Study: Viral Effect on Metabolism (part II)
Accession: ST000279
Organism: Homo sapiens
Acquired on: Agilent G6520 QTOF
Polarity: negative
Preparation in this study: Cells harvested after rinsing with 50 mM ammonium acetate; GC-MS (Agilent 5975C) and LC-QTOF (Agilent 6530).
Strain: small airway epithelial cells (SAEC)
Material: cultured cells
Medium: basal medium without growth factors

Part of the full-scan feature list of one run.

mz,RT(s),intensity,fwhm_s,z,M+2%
174.958,330,2.1e3,52,-,-
432.263,331,2.8e3,122,-,-
192.071,331,2.4e3,115,-,-
307.166,331,1.9e3,23,-,-
361.189,331,1.8e3,8,-,-
294.988,333,1.8e3,14,-,-
194.987,334,2.9e3,127,-,-
414.253,335,2.3e3,152,-,-
325.034,335,1.9e3,22,-,-
305.141,335,1.7e3,14,-,-
594.963,336,3.4e3,250,-,-
544.967,337,3.5e3,226,-,-
607.382,337,3.3e3,86,1,-
248.060,337,2.8e3,47,-,-
279.132,337,2.3e3,43,-,-
503.163,338,2.2e3,31,-,-
205.055,339,3.3e3,62,-,-
265.032,339,2.5e3,12,-,-
233.154,339,2.0e3,139,-,-
394.977,341,4.9e3,246,-,-
234.049,342,3.3e3,84,-,-
157.017,343,2.0e3,25,-,-
377.187,343,1.8e3,15,-,-
361.190,344,1.7e3,34,-,-
344.983,345,4.1e3,90,-,-
581.365,345,2.8e3,240,-,-
339.027,345,1.9e3,14,-,-
307.161,346,2.2e3,107,-,-
325.034,346,2.1e3,35,-,-
262.074,347,2.4e3,23,-,-
621.318,347,2.3e3,17,-,-
268.081,348,1.8e3,45,-,-
187.134,349,3.1e3,85,-,-
503.161,349,2.1e3,21,-,-
98.953,350,2.2e3,76,-,-
430.975,351,3.1e3,111,-,-
337.232,352,2.6e3,124,-,-
448.263,352,2.3e3,51,-,-
325.038,352,2.1e3,9,-,-
116.998,352,1.7e3,37,-,-
844.603,353,2.4e3,32,-,-
223.023,353,1.9e3,15,-,-
138.943,354,2.7e3,80,-,-
305.140,354,1.8e3,20,-,-
344.983,355,3.7e3,83,-,-
271.027,355,2.7e3,44,-,-
433.288,355,2.6e3,8,-,-
372.113,355,2.1e3,42,-,-
294.987,355,2.1e3,16,-,-
334.145,355,1.7e3,49,-,-
285.263,356,2.0e3,9,-,-
326.188,356,1.8e3,55,-,-
134.974,357,2.7e3,93,-,-
204.914,357,2.6e3,63,-,-
339.025,357,2.2e3,14,-,-
279.133,357,2.1e3,21,-,-
194.940,358,3.9e3,84,-,-
267.230,358,1.9e3,11,-,-
870.620,358,1.7e3,26,-,-
262.073,359,2.7e3,104,-,-
156.954,359,2.6e3,49,-,-
323.209,359,1.7e3,7,-,-
291.095,360,2.9e3,5,-,-
265.032,360,2.1e3,15,-,-
233.157,360,1.8e3,8,-,-
365.248,360,1.8e3,8,-,-
269.243,361,3.6e3,129,-,-
277.010,361,2.4e3,42,-,-
838.558,362,4.9e3,25,-,-
122.968,363,5.5e3,61,-,-
115.076,364,3.0e3,164,-,-
236.049,364,2.1e3,132,-,-
837.545,364,1.9e3,28,-,-
300.115,364,1.7e3,29,-,-
228.932,364,1.7e3,32,-,-
842.589,365,5.5e3,28,1,-
129.089,365,3.9e3,64,-,-
839.561,365,2.4e3,25,-,-
268.150,365,2.1e3,10,-,-
197.003,365,1.8e3,13,-,-
195.085,366,2.7e3,24,-,-
202.053,367,4.3e3,119,-,-
294.985,367,1.9e3,16,-,-
261.126,367,1.8e3,41,-,-
836.541,368,3.7e3,27,-,-
115.041,368,3.3e3,90,-,-
834.525,369,3.1e3,26,1,-
291.099,370,2.5e3,8,-,-
345.089,370,2.2e3,42,-,-
181.069,371,2.3e3,54,-,-
275.100,372,2.8e3,11,-,-
288.983,372,1.9e3,12,-,-
268.148,373,2.2e3,15,-,-
279.129,373,2.1e3,21,-,-
365.091,375,3.2e3,12,-,-
285.259,375,2.0e3,27,-,-
816.570,376,3.7e3,31,-,-
287.100,377,3.1e3,132,-,-
291.113,377,2.1e3,5,-,-
235.180,377,2.0e3,118,-,-
